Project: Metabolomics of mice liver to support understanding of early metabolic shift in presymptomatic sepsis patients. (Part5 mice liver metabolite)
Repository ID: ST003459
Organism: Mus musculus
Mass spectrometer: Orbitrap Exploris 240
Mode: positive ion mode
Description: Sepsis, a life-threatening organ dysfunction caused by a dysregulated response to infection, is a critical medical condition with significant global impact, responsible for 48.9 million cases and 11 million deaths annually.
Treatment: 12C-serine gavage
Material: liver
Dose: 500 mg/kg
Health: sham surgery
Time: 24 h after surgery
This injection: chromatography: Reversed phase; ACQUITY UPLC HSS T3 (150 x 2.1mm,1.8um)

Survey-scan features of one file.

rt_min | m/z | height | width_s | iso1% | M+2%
8.81 | 283.175 | 1.3e5 | 47 | - | -
8.82 | 316.321 | 6.0e5 | 4 | - | -
8.82 | 203.086 | 5.6e5 | 5 | - | -
8.82 | 474.354 | 3.9e5 | 4 | - | -
8.82 | 457.358 | 3.4e5 | 3 | - | -
8.82 | 613.170 | 3.0e5 | 4 | - | -
8.82 | 503.822 | 3.0e5 | 4 | - | -
8.82 | 635.152 | 2.8e5 | 3 | - | -
8.82 | 427.327 | 2.3e5 | 3 | - | -
8.82 | 344.228 | 2.0e5 | 18 | - | -
8.82 | 130.963 | 1.7e5 | 47 | - | -
8.82 | 136.022 | 1.6e5 | 45 | - | -
8.82 | 333.300 | 1.3e5 | 38 | - | -
8.83 | 267.172 | 5.6e5 | 4 | - | -
8.83 | 891.630 | 1.8e5 | 5 | - | -
8.83 | 131.961 | 1.5e5 | 34 | - | -
8.84 | 257.211 | 1.2e6 | 4 | 17 | -
8.84 | 366.285 | 9.8e5 | 3 | - | -
8.84 | 349.258 | 6.2e5 | 3 | - | -
8.84 | 310.201 | 2.9e5 | 4 | - | -
8.84 | 681.997 | 2.0e5 | 11 | - | -
8.84 | 678.338 | 1.6e5 | 23 | - | -
8.84 | 186.149 | 1.4e5 | 13 | - | -
8.85 | 310.311 | 1.2e6 | 13 | 26 | -
8.85 | 387.214 | 7.5e5 | 3 | - | -
8.85 | 248.258 | 4.5e5 | 4 | - | -
8.85 | 253.215 | 1.5e5 | 6 | - | -
8.86 | 335.125 | 1.4e6 | 3 | 22 | -
8.86 | 265.216 | 5.9e5 | 4 | - | -
8.86 | 351.099 | 3.0e5 | 3 | - | -
8.86 | 344.186 | 2.7e5 | 3 | - | -
8.86 | 318.300 | 1.8e5 | 3 | - | -
8.86 | 177.091 | 1.8e5 | 5 | - | -
8.86 | 183.078 | 1.4e5 | 15 | - | -
8.88 | 195.102 | 5.3e5 | 3 | - | -
8.88 | 223.097 | 3.5e5 | 3 | - | -
8.88 | 87.044 | 1.7e5 | 22 | - | -
8.89 | 266.209 | 1.1e6 | 4 | 17 | -
8.89 | 269.248 | 5.0e5 | 5 | - | -
8.89 | 683.294 | 2.0e5 | 13 | - | -
8.89 | 304.175 | 1.3e5 | 13 | - | -
8.90 | 332.292 | 3.0e5 | 7 | - | -
8.90 | 309.119 | 2.9e5 | 3 | - | -
8.91 | 445.277 | 2.1e5 | 3 | - | -
8.91 | 226.141 | 1.5e5 | 11 | - | -
8.91 | 685.436 | 1.4e5 | 11 | - | -
8.92 | 383.204 | 7.4e5 | 3 | - | -
8.92 | 143.070 | 2.7e5 | 9 | - | -
8.92 | 378.249 | 2.7e5 | 3 | - | -
8.92 | 374.326 | 1.6e5 | 3 | - | -
8.93 | 129.055 | 5.7e5 | 4 | - | -
8.93 | 203.128 | 4.5e5 | 5 | - | -
8.93 | 281.173 | 3.7e5 | 3 | - | -
8.93 | 111.044 | 2.0e5 | 3 | - | -
8.93 | 298.877 | 1.3e5 | 11 | - | -
8.94 | 222.183 | 1.5e6 | 3 | - | -
8.94 | 223.064 | 1.1e6 | 3 | - | -
8.94 | 371.101 | 6.7e5 | 3 | - | -
8.94 | 167.055 | 6.0e5 | 4 | - | -
8.94 | 298.082 | 4.7e5 | 3 | - | -
8.94 | 381.297 | 3.2e5 | 12 | - | -
8.94 | 299.079 | 3.2e5 | 3 | - | -
8.94 | 299.062 | 3.1e5 | 3 | - | -
8.94 | 411.094 | 2.6e5 | 3 | - | -
8.94 | 149.045 | 2.5e5 | 3 | - | -
8.94 | 553.408 | 2.1e5 | 22 | - | -
8.94 | 330.210 | 1.9e5 | 9 | - | -
8.94 | 194.116 | 1.8e5 | 13 | - | -
8.94 | 115.039 | 1.6e5 | 7 | - | -
8.94 | 250.178 | 1.4e5 | 12 | - | -
8.97 | 317.115 | 4.4e5 | 5 | - | -
8.97 | 181.049 | 4.3e5 | 4 | - | -
8.97 | 359.291 | 3.1e5 | 3 | - | -
8.97 | 698.264 | 2.5e5 | 12 | - | -
8.97 | 116.107 | 1.9e5 | 12 | - | -
8.97 | 310.201 | 1.9e5 | 3 | - | -
8.97 | 102.091 | 1.4e5 | 58 | - | -
8.97 | 90.091 | 1.4e5 | 12 | - | -
8.99 | 360.324 | 5.3e5 | 13 | - | -
8.99 | 233.211 | 4.8e5 | 4 | - | -
8.99 | 207.174 | 1.5e5 | 16 | - | -
8.99 | 128.071 | 1.2e5 | 12 | - | -
9.00 | 332.331 | 2.7e5 | 3 | - | -
9.01 | 217.143 | 2.9e5 | 5 | - | -
9.01 | 111.044 | 1.9e5 | 3 | - | -
9.01 | 281.247 | 1.2e5 | 11 | - | -
9.02 | 399.235 | 7.2e5 | 4 | 21 | -
9.02 | 359.243 | 3.0e5 | 4 | - | -
9.02 | 277.237 | 2.7e5 | 3 | - | -
9.02 | 83.060 | 1.5e5 | 15 | - | -
9.03 | 245.100 | 2.1e5 | 23 | - | -
9.03 | 123.080 | 1.4e5 | 12 | - | -
9.04 | 271.227 | 1.4e6 | 4 | 17 | -
9.04 | 285.242 | 8.4e5 | 5 | 20 | -
9.04 | 293.209 | 2.0e5 | 3 | - | -
9.04 | 231.159 | 1.6e5 | 22 | - | -
9.05 | 275.222 | 7.5e5 | 4 | - | -
9.05 | 355.215 | 3.3e5 | 3 | - | -
9.05 | 183.174 | 2.6e5 | 6 | - | -
9.06 | 233.190 | 9.9e5 | 3 | - | -
